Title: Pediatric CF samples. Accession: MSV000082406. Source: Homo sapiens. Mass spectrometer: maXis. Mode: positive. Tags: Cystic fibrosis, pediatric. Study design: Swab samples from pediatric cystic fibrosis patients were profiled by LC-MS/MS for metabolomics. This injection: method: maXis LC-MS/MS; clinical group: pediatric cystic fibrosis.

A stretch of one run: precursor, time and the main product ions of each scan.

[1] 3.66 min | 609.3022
[181.052,7%]
[267.156,100%]
[268.161,17%]
[293.139,7%]
[337.101,10%]
[338.101,6%]
[365.134,23%]
[366.134,5%]

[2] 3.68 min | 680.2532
[337.103,58%]
[338.108,11%]
[365.135,100%]
[366.138,21%]

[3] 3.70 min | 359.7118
[80.057,6%]
[105.033,67%]
[105.057,7%]
[116.987,5%]
[123.083,8%]
[133.086,17%]
[146.079,5%]
[149.014,8%]
[149.057,7%]
[163.075,100%]
[164.079,9%]
[177.112,6%]
[179.106,5%]
[181.046,23%]
[182.045,6%]
[205.084,6%]
[207.055,6%]
[221.040,5%]
[225.100,6%]
[233.071,12%]
[243.082,12%]
[258.091,6%]
[259.086,8%]
[319.169,5%]
[325.097,6%]
[331.225,7%]
[347.173,5%]
[350.076,6%]

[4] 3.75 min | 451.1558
[142.030,9%]
[149.058,8%]
[151.037,19%]
[151.995,11%]
[154.062,11%]
[157.102,10%]
[163.073,9%]
[181.047,13%]
[181.085,9%]
[185.080,21%]
[189.016,8%]
[197.015,11%]
[209.074,10%]
[215.021,20%]
[217.095,8%]
[238.110,8%]
[243.069,8%]
[251.123,10%]
[257.041,8%]
[268.083,8%]
[280.914,10%]
[285.062,9%]
[299.127,14%]
[356.094,9%]
[361.190,8%]
[388.135,8%]
[396.097,7%]
[451.157,100%]

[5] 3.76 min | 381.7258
[89.058,32%]
[133.086,73%]
[149.066,49%]
[150.063,33%]
[177.110,53%]
[181.051,38%]
[193.004,40%]
[193.069,32%]
[197.007,53%]
[199.042,33%]
[199.118,43%]
[208.045,27%]
[211.019,34%]
[216.108,26%]
[217.085,27%]
[222.078,26%]
[240.075,100%]
[249.104,54%]
[251.075,35%]
[266.053,28%]
[267.081,31%]
[283.170,39%]
[312.949,28%]
[323.187,35%]
[355.098,32%]
[359.683,49%]
[360.174,29%]
[380.208,38%]

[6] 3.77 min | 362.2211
[84.012,4%]
[105.034,63%]
[106.036,6%]
[107.070,5%]
[155.997,4%]
[163.075,100%]
[164.078,13%]
[165.086,6%]
[187.076,4%]
[193.041,6%]
[197.112,5%]
[215.017,10%]
[231.089,4%]
[233.007,4%]
[242.057,5%]
[253.138,4%]
[263.082,8%]
[301.096,8%]
[319.105,6%]
[321.110,5%]
[333.252,6%]

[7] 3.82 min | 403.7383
[89.061,37%]
[133.086,87%]
[144.075,35%]
[167.069,46%]
[177.109,46%]
[196.083,37%]
[205.087,37%]
[217.080,69%]
[233.077,35%]
[247.095,52%]
[251.080,36%]
[272.150,66%]
[276.079,34%]
[277.080,45%]
[291.100,41%]
[307.095,47%]
[311.123,58%]
[315.086,100%]
[330.109,92%]
[331.110,77%]
[337.108,34%]
[339.119,33%]
[343.115,39%]
[356.122,49%]
[368.124,62%]
[369.122,47%]
[383.149,75%]
[384.152,67%]

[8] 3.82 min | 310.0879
[84.007,36%]
[95.084,30%]
[105.037,44%]
[109.103,31%]
[114.975,32%]
[133.066,35%]
[135.086,45%]
[139.074,37%]
[150.064,35%]
[151.040,44%]
[167.068,100%]
[177.002,31%]
[178.999,66%]
[181.046,39%]
[193.158,45%]
[196.079,42%]
[202.104,33%]
[215.026,85%]
[215.089,39%]
[225.094,53%]
[249.055,42%]
[251.089,44%]
[289.055,36%]
[291.159,35%]
[293.139,33%]
[294.065,33%]
[305.169,37%]
[308.152,77%]

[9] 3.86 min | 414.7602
[89.057,14%]
[111.009,12%]
[124.081,21%]
[131.089,9%]
[133.084,100%]
[135.085,10%]
[137.020,10%]
[139.033,11%]
[156.105,10%]
[166.082,19%]
[167.082,11%]
[175.097,16%]
[177.112,19%]
[197.012,10%]
[197.115,10%]
[210.112,11%]
[222.143,11%]
[233.116,12%]
[252.105,10%]
[262.104,9%]
[265.098,10%]
[267.078,11%]
[267.133,18%]
[270.120,11%]
[306.100,9%]
[315.019,10%]
[396.181,10%]
[399.071,16%]

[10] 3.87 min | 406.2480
[101.059,4%]
[107.049,5%]
[133.084,5%]
[146.093,4%]
[163.084,5%]
[173.063,4%]
[177.053,4%]
[177.125,4%]
[178.067,4%]
[181.053,6%]
[191.036,4%]
[205.051,5%]
[213.081,5%]
[218.095,5%]
[231.066,6%]
[233.076,4%]
[233.107,4%]
[267.085,4%]
[272.149,100%]
[272.950,6%]
[273.154,26%]
[289.091,5%]
[311.121,6%]
[332.153,5%]
[338.093,5%]
[371.702,4%]
[388.264,4%]
[399.040,4%]

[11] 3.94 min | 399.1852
[107.050,4%]
[191.078,11%]
[193.070,21%]
[194.069,5%]
[211.092,47%]
[212.094,8%]
[213.079,8%]
[229.092,100%]
[230.093,22%]
[231.085,17%]
[245.069,8%]
[247.102,71%]
[248.102,14%]
[249.098,8%]
[263.077,6%]
[381.172,13%]
[399.183,16%]

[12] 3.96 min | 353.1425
[98.976,13%]
[107.049,100%]
[148.057,7%]
[158.994,18%]
[162.989,8%]
[164.039,8%]
[167.033,10%]
[177.008,41%]
[177.047,8%]
[185.044,19%]
[196.031,8%]
[200.073,7%]
[207.035,12%]
[225.040,15%]
[237.025,8%]
[237.109,12%]
[259.090,10%]
[267.086,10%]
[268.096,11%]
[275.147,8%]
[291.090,52%]
[295.118,9%]
[309.102,27%]
[310.117,12%]
[333.247,9%]
[335.218,28%]
[351.179,46%]
[351.214,46%]

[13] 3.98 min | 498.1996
[107.049,100%]
[108.051,10%]
[121.064,5%]
[133.065,26%]
[147.081,14%]
[161.094,10%]
[162.101,5%]
[177.008,7%]
[187.111,59%]
[188.115,13%]
[259.089,22%]
[268.096,62%]
[269.100,8%]
[281.151,67%]
[282.154,18%]
[291.089,10%]
[299.162,10%]
[300.169,5%]
[309.100,8%]
[317.170,5%]
[349.125,6%]
[355.123,5%]
[417.173,12%]
[417.669,7%]
[418.174,5%]
[494.768,7%]
[495.275,7%]
[498.196,36%]

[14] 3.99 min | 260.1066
[85.028,10%]
[98.973,11%]
[102.948,9%]
[105.068,9%]
[107.047,100%]
[108.054,16%]
[121.098,10%]
[127.113,11%]
[133.060,16%]
[143.019,49%]
[145.079,14%]
[147.076,9%]
[154.040,12%]
[161.029,41%]
[162.029,11%]
[163.029,16%]
[165.028,9%]
[169.059,12%]
[201.041,12%]
[207.044,26%]
[207.134,13%]
[215.056,11%]
[219.046,13%]
[219.114,9%]
[220.050,10%]
[221.100,9%]
[241.062,11%]
[245.070,15%]

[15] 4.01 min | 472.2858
[101.055,9%]
[137.058,11%]
[153.090,10%]
[177.114,17%]
[181.044,19%]
[226.068,9%]
[233.077,63%]
[234.081,8%]
[234.118,9%]
[251.153,8%]
[252.077,10%]
[261.109,100%]
[262.108,22%]
[263.082,9%]
[263.122,49%]
[265.138,24%]
[268.099,15%]
[295.073,10%]
[325.101,9%]
[335.142,8%]
[346.057,9%]
[353.103,9%]
[387.990,8%]
[388.099,9%]
[437.138,11%]
[439.096,10%]
[469.276,17%]
[469.736,9%]

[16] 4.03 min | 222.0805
[77.040,5%]
[101.024,5%]
[105.034,69%]
[106.038,5%]
[119.036,6%]
[147.048,4%]
[149.060,28%]
[163.023,18%]
[164.025,8%]
[181.033,36%]
[199.045,100%]
[200.045,12%]
[201.044,15%]
[207.049,7%]

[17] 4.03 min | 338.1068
[100.992,5%]
[105.034,66%]
[106.037,14%]
[149.063,11%]
[150.065,8%]
[160.990,34%]
[161.993,8%]
[163.029,14%]
[179.000,29%]
[180.006,13%]
[181.039,9%]
[182.994,7%]
[197.012,44%]
[198.014,9%]
[199.044,7%]
[201.004,9%]
[207.054,9%]
[215.022,100%]
[216.025,41%]
[219.014,20%]
[225.062,7%]
[230.070,6%]
[233.033,12%]
[234.038,7%]
[249.042,14%]
[267.053,15%]
[285.065,19%]
[286.067,11%]

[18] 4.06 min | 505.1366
[160.990,16%]
[179.000,14%]
[181.048,7%]
[197.011,31%]
[215.022,94%]
[216.021,5%]
[233.031,13%]
[233.078,6%]
[234.081,5%]
[249.042,31%]
[267.052,73%]
[268.058,7%]
[285.063,100%]
[286.066,9%]
[293.132,6%]
[295.048,60%]
[295.149,14%]
[296.052,7%]
[298.022,6%]
[307.029,6%]
[313.059,57%]
[314.061,11%]
[316.034,6%]

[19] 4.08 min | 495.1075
[105.030,7%]
[107.051,21%]
[108.051,5%]
[133.065,14%]
[151.040,6%]
[160.992,10%]
[163.031,7%]
[179.003,9%]
[181.047,27%]
[197.012,21%]
[215.022,87%]
[216.025,4%]
[230.065,6%]
[233.032,8%]
[233.074,6%]
[241.034,5%]
[249.042,16%]
[267.054,58%]
[268.055,9%]
[285.020,9%]
[285.065,100%]
[286.066,11%]
[303.028,31%]
[305.031,6%]

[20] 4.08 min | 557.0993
[133.085,8%]
[181.047,5%]
[215.021,5%]
[249.043,12%]
[267.052,20%]
[285.065,43%]
[301.050,4%]
[347.009,49%]
[348.015,9%]
[349.159,5%]
[365.020,100%]
[366.022,12%]
[367.017,4%]

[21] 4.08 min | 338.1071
[105.033,54%]
[106.039,13%]
[145.018,5%]
[149.060,16%]
[160.991,21%]
[161.991,6%]
[163.028,10%]
[179.000,22%]
[180.003,11%]
[181.037,13%]
[197.012,46%]
[198.016,11%]
[199.042,5%]
[201.005,8%]
[207.055,7%]
[215.022,100%]
[216.025,28%]
[217.026,4%]
[219.015,8%]
[230.065,4%]
[233.036,6%]
[249.044,8%]
[250.046,5%]
[267.052,17%]
[268.059,6%]
[285.063,20%]
[286.067,9%]
[289.062,7%]

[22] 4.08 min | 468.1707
[107.049,34%]
[185.080,17%]
[186.061,9%]
[186.083,8%]
[200.060,17%]
[229.042,9%]
[231.067,8%]
[233.077,32%]
[247.070,10%]
[249.041,10%]
[255.048,15%]
[257.068,10%]
[258.081,100%]
[261.109,89%]
[266.077,12%]
[267.088,82%]
[273.069,10%]
[282.096,35%]
[283.069,8%]
[285.059,15%]
[289.078,37%]
[290.072,8%]
[295.047,8%]
[307.080,18%]
[308.096,9%]
[363.123,72%]
[364.132,31%]
[468.170,8%]

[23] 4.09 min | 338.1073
[105.034,69%]
[106.037,19%]
[137.013,6%]
[145.015,8%]
[149.060,20%]
[160.990,32%]
[161.991,4%]
[163.026,6%]
[179.001,27%]
[180.009,5%]
[181.038,20%]
[182.994,5%]
[197.012,44%]
[198.016,10%]
[199.045,8%]
[201.004,7%]
[202.014,8%]
[207.051,10%]
[215.021,100%]
[216.026,20%]
[219.014,6%]
[225.060,11%]
[233.033,9%]
[249.043,5%]
[267.052,11%]
[268.053,5%]
[285.062,11%]
[286.067,10%]

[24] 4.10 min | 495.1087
[105.034,5%]
[107.050,15%]
[133.065,23%]
[151.040,38%]
[152.041,10%]
[153.054,16%]
[160.991,18%]
[179.001,16%]
[181.049,12%]
[191.101,5%]
[197.014,24%]
[215.021,42%]
[223.077,6%]
[249.044,20%]
[259.052,5%]
[267.053,88%]
[268.060,11%]
[283.151,9%]
[285.018,17%]
[285.063,100%]
[286.071,5%]
[293.092,5%]
[295.082,10%]
[297.149,6%]
[303.029,30%]
[305.031,6%]
[316.035,5%]
[459.128,6%]

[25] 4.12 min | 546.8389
[233.078,12%]
[337.103,100%]
[338.107,22%]

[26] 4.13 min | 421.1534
[91.065,4%]
[105.034,39%]
[120.082,5%]
[149.060,100%]
[150.065,6%]
[151.025,4%]
[181.044,8%]
[205.047,5%]
[211.064,13%]
[211.097,12%]
[215.020,9%]
[215.996,4%]
[223.073,4%]
[229.075,24%]
[230.076,5%]
[231.107,5%]
[233.080,11%]
[247.083,48%]
[248.087,4%]
[265.016,6%]
[293.090,5%]
[309.666,4%]
[419.240,5%]

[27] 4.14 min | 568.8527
[89.057,21%]
[102.071,8%]
[133.086,100%]
[134.088,8%]
[155.099,7%]
[164.079,7%]
[165.091,9%]
[177.111,65%]
[178.111,14%]
[184.068,10%]
[221.132,8%]
[232.132,8%]
[239.147,8%]
[265.107,8%]
[265.158,8%]
[284.180,7%]
[309.067,22%]
[309.187,12%]
[327.083,19%]
[337.104,21%]
[347.022,7%]
[353.191,7%]
[361.169,15%]
[375.201,7%]
[412.151,7%]
[487.148,7%]
[537.306,7%]
[567.306,12%]

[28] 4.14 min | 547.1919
[233.078,12%]
[337.103,100%]
[338.107,17%]

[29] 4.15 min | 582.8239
[89.059,29%]
[133.087,62%]
[155.087,12%]
[161.014,11%]
[175.092,25%]
[177.056,11%]
[177.112,45%]
[181.051,12%]
[184.074,11%]
[188.102,14%]
[245.115,12%]
[253.151,13%]
[265.147,14%]
[267.116,15%]
[267.154,27%]
[283.171,45%]
[285.104,12%]
[287.105,14%]
[287.280,12%]
[337.112,36%]
[366.143,11%]
[370.958,12%]
[419.231,17%]
[421.154,24%]
[579.302,18%]
[580.316,21%]
[581.323,19%]
[582.818,100%]

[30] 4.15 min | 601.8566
[89.061,27%]
[102.067,22%]
[133.088,100%]
[166.087,28%]
[177.112,67%]
[188.107,19%]
[221.138,54%]
[222.145,14%]
[233.075,31%]
[261.115,13%]
[265.163,31%]
[266.073,13%]
[283.174,22%]
[327.199,18%]
[335.201,14%]
[337.108,16%]
[347.153,13%]
[365.137,62%]
[383.020,13%]
[392.175,16%]
[395.090,13%]
[395.169,13%]
[407.054,26%]
[409.065,13%]
[479.245,13%]
[593.347,17%]
[599.405,14%]
[601.850,39%]

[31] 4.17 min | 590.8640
[89.060,25%]
[124.085,8%]
[131.073,8%]
[133.088,100%]
[137.063,11%]
[155.099,8%]
[177.111,57%]
[178.112,13%]
[221.139,39%]
[233.077,13%]
[243.149,26%]
[265.163,10%]
[277.105,14%]
[277.140,12%]
[279.072,8%]
[279.150,9%]
[283.180,34%]
[299.811,9%]
[307.163,11%]
[309.192,12%]
[314.156,8%]
[337.106,81%]
[349.162,9%]
[365.137,10%]
[421.157,9%]
[478.128,9%]
[529.148,9%]
[589.298,12%]

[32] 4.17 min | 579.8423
[87.045,7%]
[89.062,12%]
[117.094,7%]
[133.086,57%]
[177.112,23%]
[221.138,21%]
[233.076,8%]
[243.119,6%]
[261.069,8%]
[263.091,25%]
[265.138,23%]
[267.126,7%]
[267.161,18%]
[283.170,7%]
[337.103,100%]
[338.106,18%]
[339.106,8%]
[351.108,10%]
[353.220,7%]
[365.139,20%]
[365.195,12%]
[366.136,31%]
[367.138,25%]
[379.091,7%]
[387.132,8%]
[507.064,7%]
[561.287,6%]
[571.325,6%]

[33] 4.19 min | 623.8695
[89.060,28%]
[117.091,10%]
[133.085,95%]
[134.090,16%]
[144.077,24%]
[166.092,25%]
[175.095,11%]
[177.110,100%]
[178.115,13%]
[188.107,12%]
[221.137,42%]
[232.127,10%]
[278.111,10%]
[281.153,10%]
[283.168,27%]
[307.114,12%]
[307.186,12%]
[328.207,9%]
[337.106,42%]
[338.105,12%]
[353.214,9%]
[365.134,26%]
[366.978,9%]
[615.347,9%]
[615.851,9%]
[622.026,34%]
[622.214,10%]
[623.873,31%]

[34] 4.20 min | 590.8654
[89.059,5%]
[133.088,15%]
[139.074,5%]
[150.066,5%]
[164.042,5%]
[177.110,8%]
[203.072,5%]
[221.141,8%]
[222.030,6%]
[223.056,5%]
[233.077,8%]
[249.055,5%]
[276.119,5%]
[277.103,100%]
[278.110,27%]
[279.103,8%]
[311.200,6%]
[337.105,53%]
[365.136,47%]
[366.131,7%]
[383.136,7%]
[403.096,5%]
[425.656,5%]
[437.243,5%]
[513.293,8%]
[533.314,5%]
[588.826,6%]
[589.313,11%]

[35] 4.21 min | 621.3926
[133.086,32%]
[144.078,10%]
[177.112,31%]
[178.115,5%]
[219.125,4%]
[221.139,8%]
[233.079,6%]
[239.151,7%]
[243.147,4%]
[277.104,100%]
[278.103,13%]
[279.156,6%]
[281.176,4%]
[305.157,4%]
[307.148,7%]
[309.117,6%]
[309.166,4%]
[337.103,32%]
[338.103,5%]
[347.164,4%]
[353.211,5%]
[365.135,24%]
[371.238,4%]
[408.022,5%]
[431.168,4%]
[488.173,4%]
[504.556,4%]
[540.549,5%]

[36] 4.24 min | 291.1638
[95.074,4%]
[157.072,7%]
[175.083,13%]
[177.077,4%]
[193.091,100%]
[194.093,22%]
[195.088,14%]
[209.069,10%]
[215.022,5%]
[231.108,4%]
[255.142,8%]
[273.152,10%]

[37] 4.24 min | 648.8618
[149.060,4%]
[337.103,100%]
[338.106,11%]
[648.862,6%]

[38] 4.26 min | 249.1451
[131.974,6%]
[136.046,5%]
[155.036,6%]
[156.038,8%]
[160.052,10%]
[173.053,12%]
[179.054,6%]
[181.040,5%]
[185.048,7%]
[191.059,32%]
[192.883,7%]
[193.093,9%]
[197.013,7%]
[201.006,8%]
[209.069,100%]
[210.075,14%]
[213.062,8%]
[213.265,9%]
[227.079,7%]
[231.081,6%]
[233.882,7%]
[235.073,9%]

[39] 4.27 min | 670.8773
[102.070,10%]
[107.069,12%]
[131.073,12%]
[133.086,47%]
[149.059,12%]
[177.113,26%]
[181.050,52%]
[188.103,21%]
[195.121,8%]
[215.071,8%]
[221.137,15%]
[232.127,13%]
[239.150,15%]
[254.143,10%]
[266.132,7%]
[283.179,24%]
[337.105,12%]
[338.111,8%]
[352.224,9%]
[358.222,8%]
[378.079,11%]
[413.119,8%]
[551.314,9%]
[585.525,7%]
[667.888,10%]
[668.387,11%]
[669.269,12%]
[670.879,100%]

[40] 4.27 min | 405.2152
[107.034,5%]
[137.059,5%]
[138.069,6%]
[149.065,8%]
[151.068,6%]
[155.037,15%]
[156.043,7%]
[165.001,7%]
[165.057,7%]
[173.047,36%]
[174.988,6%]
[177.043,6%]
[181.043,16%]
[191.058,40%]
[193.097,7%]
[195.025,5%]
[209.068,100%]
[210.067,8%]
[215.057,7%]
[226.064,7%]
[227.076,17%]
[263.076,5%]
[267.062,8%]
[281.081,6%]
[307.141,10%]
[308.141,13%]
[332.116,6%]
[337.106,5%]

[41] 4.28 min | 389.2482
[93.071,3%]
[95.073,4%]
[109.100,3%]
[129.053,3%]
[136.920,3%]
[145.018,4%]
[145.103,4%]
[148.120,3%]
[149.022,5%]
[175.056,2%]
[181.048,7%]
[187.111,4%]
[189.084,3%]
[191.056,3%]
[193.091,13%]
[198.077,2%]
[199.047,3%]
[200.067,3%]
[209.069,6%]
[215.019,5%]
[219.101,3%]
[228.269,2%]
[233.096,2%]
[237.133,3%]
[249.031,3%]
[254.062,3%]
[289.025,2%]
[389.250,100%]

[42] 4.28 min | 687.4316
[133.085,82%]
[143.112,10%]
[177.111,100%]
[181.050,30%]
[188.110,12%]
[189.089,10%]
[195.119,15%]
[221.139,21%]
[232.134,12%]
[243.151,12%]
[245.139,11%]
[254.139,16%]
[283.172,11%]
[291.116,11%]
[328.184,10%]
[337.105,23%]
[365.144,15%]
[371.118,20%]
[375.166,12%]
[453.129,13%]
[508.281,9%]
[521.065,12%]
[524.127,11%]
[525.293,10%]
[575.921,11%]
[679.415,16%]
[681.380,10%]
[681.895,15%]

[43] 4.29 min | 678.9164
[337.102,50%]
[338.106,8%]
[365.136,100%]
[366.138,21%]

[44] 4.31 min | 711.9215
[133.085,100%]
[144.079,12%]
[149.082,11%]
[177.113,39%]
[178.110,11%]
[210.117,13%]
[221.138,17%]
[222.142,15%]
[232.131,10%]
[243.145,10%]
[283.176,14%]
[301.182,10%]
[309.187,11%]
[316.127,10%]
[366.135,23%]
[367.206,16%]
[368.150,12%]
[371.111,12%]
[397.235,22%]
[399.105,31%]
[402.049,12%]
[525.288,13%]
[526.171,10%]
[549.343,12%]
[626.641,10%]
[700.706,11%]
[703.404,12%]
[709.437,11%]

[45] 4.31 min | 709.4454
[89.060,8%]
[133.085,16%]
[166.090,14%]
[177.109,24%]
[210.119,7%]
[221.139,5%]
[265.163,7%]
[309.184,4%]
[327.202,5%]
[337.103,7%]
[338.134,4%]
[365.136,100%]
[365.204,4%]
[366.140,42%]
[367.208,4%]
[367.236,4%]
[393.216,5%]
[487.109,5%]
[531.679,4%]
[703.405,6%]
[703.911,8%]
[705.657,4%]

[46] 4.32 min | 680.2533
[337.103,51%]
[338.106,10%]
[365.135,100%]
[366.138,23%]

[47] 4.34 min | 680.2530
[337.104,52%]
[338.107,10%]
[365.134,100%]
[366.138,25%]

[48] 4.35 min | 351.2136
[103.058,5%]
[105.035,9%]
[123.041,6%]
[123.083,4%]
[133.061,4%]
[134.012,6%]
[149.064,6%]
[160.990,5%]
[161.013,4%]
[167.036,4%]
[177.094,6%]
[189.118,5%]
[191.047,4%]
[197.017,5%]
[199.051,5%]
[215.023,12%]
[223.048,4%]
[225.059,11%]
[226.109,4%]
[227.058,4%]
[229.918,6%]
[237.000,6%]
[255.056,4%]
[263.053,5%]
[333.198,5%]
[334.208,5%]
[349.198,21%]
[351.212,100%]

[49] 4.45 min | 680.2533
[337.104,40%]
[338.106,12%]
[365.135,100%]
[366.138,19%]
[367.139,4%]

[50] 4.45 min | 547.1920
[233.077,13%]
[337.103,100%]
[338.107,18%]

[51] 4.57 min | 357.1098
[105.033,60%]
[123.114,7%]
[123.992,7%]
[127.113,10%]
[137.061,11%]
[161.135,8%]
[163.076,100%]
[181.041,7%]
[190.073,7%]
[191.069,9%]
[191.107,6%]
[195.106,7%]
[207.049,11%]
[225.063,7%]
[229.088,6%]
[230.139,7%]
[239.114,7%]
[247.083,8%]
[248.087,9%]
[261.088,8%]
[277.126,7%]
[279.119,7%]
[293.006,7%]
[295.043,6%]
[307.132,8%]
[308.951,7%]
[315.160,10%]
[355.277,18%]
